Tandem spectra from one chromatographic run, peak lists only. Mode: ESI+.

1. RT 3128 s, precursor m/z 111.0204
strong (>30%): 88.0048 97.0099
medium (5-30%): 106.0152 111.0206
weak (<5%): 78.9948

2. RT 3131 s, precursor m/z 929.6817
strong (>30%): 469.3279 483.3441
medium (5-30%): 162.0166 434.2172 437.9066 455.3151 497.3600
weak (<5%): 74.0974 329.1724 370.3357 496.5990

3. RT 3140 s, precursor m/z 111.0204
strong (>30%): 88.0047 97.0099
medium (5-30%): 106.0151
weak (<5%): 111.0206

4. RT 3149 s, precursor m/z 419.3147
strong (>30%): 57.0708 71.0863 85.1018 149.0232
medium (5-30%): 92.0112
weak (<5%): 167.0345 203.1783

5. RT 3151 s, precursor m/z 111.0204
strong (>30%): 88.0048 97.0099
medium (5-30%): 106.0151
weak (<5%): 111.0208

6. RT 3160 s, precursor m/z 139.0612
strong (>30%): 69.0455 116.9720 139.0611
medium (5-30%): 57.9357 111.0671 115.9641 121.0507
weak (<5%): 112.0509 121.0403

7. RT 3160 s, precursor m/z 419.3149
strong (>30%): 57.0708 71.0863 85.1018 149.0233
medium (5-30%): 92.0131
weak (<5%): 167.0333

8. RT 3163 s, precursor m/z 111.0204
strong (>30%): 88.0048 97.0099
medium (5-30%): 106.0151
weak (<5%): 111.0208

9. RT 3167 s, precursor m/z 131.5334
strong (>30%): 62.9299 88.0047 97.0099 121.9663
medium (5-30%): 106.0151 115.9643 116.9718
weak (<5%): 77.0526 78.9997 110.9488

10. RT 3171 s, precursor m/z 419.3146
strong (>30%): 57.0708 71.0863 85.1018 149.0232
weak (<5%): 92.0107 275.1630

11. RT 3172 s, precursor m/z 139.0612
strong (>30%): 69.0455 116.9721 139.0613
medium (5-30%): 57.9357 111.0671 115.9642 121.0400
weak (<5%): 98.9622

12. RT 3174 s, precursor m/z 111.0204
strong (>30%): 88.0047 97.0099
medium (5-30%): 106.0150
weak (<5%): 111.0207

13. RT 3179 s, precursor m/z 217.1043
strong (>30%): 217.1046
medium (5-30%): 92.0093 92.0149 97.9996
weak (<5%): 71.0083

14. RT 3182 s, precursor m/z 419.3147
strong (>30%): 57.0708 71.0863 149.0233
medium (5-30%): 85.1018

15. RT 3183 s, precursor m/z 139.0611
strong (>30%): 69.0455 115.9642 116.9720 139.0612
medium (5-30%): 57.9357 111.0669
weak (<5%): 98.9614 121.0403 121.0509

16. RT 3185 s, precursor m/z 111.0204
strong (>30%): 88.0047 97.0099
medium (5-30%): 106.0151
weak (<5%): 111.0209

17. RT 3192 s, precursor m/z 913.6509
strong (>30%): 467.3124 469.3287
medium (5-30%): 275.9498 329.1723

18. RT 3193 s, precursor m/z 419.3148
strong (>30%): 57.0708 71.0863 85.1018 149.0232
medium (5-30%): 92.0112
weak (<5%): 50.0762 52.9270 96.0628 111.9580 214.0611 220.0842 316.2026

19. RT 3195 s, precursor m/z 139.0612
strong (>30%): 69.0455 116.9721 139.0614
medium (5-30%): 57.9357 111.0666 115.9642 121.0398
weak (<5%): 62.9341 65.0661 98.1020 125.9152 133.9747

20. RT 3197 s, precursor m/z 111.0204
strong (>30%): 88.0048 97.0099
medium (5-30%): 106.0151
weak (<5%): 111.0203

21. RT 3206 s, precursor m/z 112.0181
strong (>30%): 89.0025 98.0076
medium (5-30%): 97.0102 107.0128

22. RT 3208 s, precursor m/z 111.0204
strong (>30%): 88.0048 97.0099
medium (5-30%): 106.0151 111.0209
weak (<5%): 78.9994

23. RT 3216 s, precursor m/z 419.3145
strong (>30%): 57.0708 71.0863 85.1018 149.0233
medium (5-30%): 92.0089 92.0137 387.4236 409.1015
weak (<5%): 53.0030

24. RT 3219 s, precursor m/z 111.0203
strong (>30%): 88.0047 97.0099
medium (5-30%): 106.0150 111.0209

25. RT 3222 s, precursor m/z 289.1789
strong (>30%): 57.0708 71.0863 85.1018
medium (5-30%): 61.0026 92.0134 94.8570 149.0233 205.9121

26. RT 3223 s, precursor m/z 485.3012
strong (>30%): 485.3006
medium (5-30%): 65.9552 171.1470 183.9491 435.6676

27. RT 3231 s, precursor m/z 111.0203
strong (>30%): 88.0048 97.0100
medium (5-30%): 92.0113 106.0151
weak (<5%): 111.0210

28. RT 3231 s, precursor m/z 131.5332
strong (>30%): 62.9299 88.0048 97.0099 121.9663
medium (5-30%): 86.0969 101.9652 106.0150 115.9642
weak (<5%): 72.0496

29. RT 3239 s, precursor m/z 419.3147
strong (>30%): 57.0709 71.0863 85.1017 149.0231
medium (5-30%): 56.8911 75.0950 92.0117 344.7166 413.0547

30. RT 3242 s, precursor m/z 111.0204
strong (>30%): 88.0048 97.0099
medium (5-30%): 106.0150
weak (<5%): 78.9952 78.9995

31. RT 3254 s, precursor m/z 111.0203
strong (>30%): 88.0048 97.0099
medium (5-30%): 106.0151
weak (<5%): 95.8914 104.1377 111.0211

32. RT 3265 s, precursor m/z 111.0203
strong (>30%): 88.0048 97.0100
medium (5-30%): 106.0152

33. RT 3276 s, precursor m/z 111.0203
strong (>30%): 88.0048 97.0100
medium (5-30%): 106.0152
weak (<5%): 78.9950

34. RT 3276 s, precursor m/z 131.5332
strong (>30%): 62.9299 88.0047 97.0099 121.9664
medium (5-30%): 106.0153 115.9645
weak (<5%): 61.0173 75.9521 100.0148

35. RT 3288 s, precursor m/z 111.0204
strong (>30%): 88.0048 97.0099
medium (5-30%): 106.0152
weak (<5%): 78.9949 78.9996 92.0095 92.0143

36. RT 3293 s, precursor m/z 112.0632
strong (>30%): 70.0533 71.0373 112.0634
weak (<5%): 55.0187

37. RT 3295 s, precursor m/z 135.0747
strong (>30%): 93.0452 94.0530
medium (5-30%): 84.0324
weak (<5%): 83.0246 95.0608

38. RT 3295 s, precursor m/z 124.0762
strong (>30%): 82.0532 83.0566
medium (5-30%): 83.0504
weak (<5%): 81.0454

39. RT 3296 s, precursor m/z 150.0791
strong (>30%): 67.0299 68.0332
medium (5-30%): 68.0273

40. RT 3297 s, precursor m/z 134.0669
strong (>30%): 93.0453
medium (5-30%): 66.0348 107.0606 111.0560

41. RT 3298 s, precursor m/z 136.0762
strong (>30%): 93.0452 94.0483 95.0562
medium (5-30%): 54.0347 84.0325 85.0357 94.0531 96.0686
weak (<5%): 83.0245 85.0289 96.0632 109.0764 113.0666

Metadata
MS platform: Q Exactive
Run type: pooled QC
Method: iterative inclusion list acquisition
Study: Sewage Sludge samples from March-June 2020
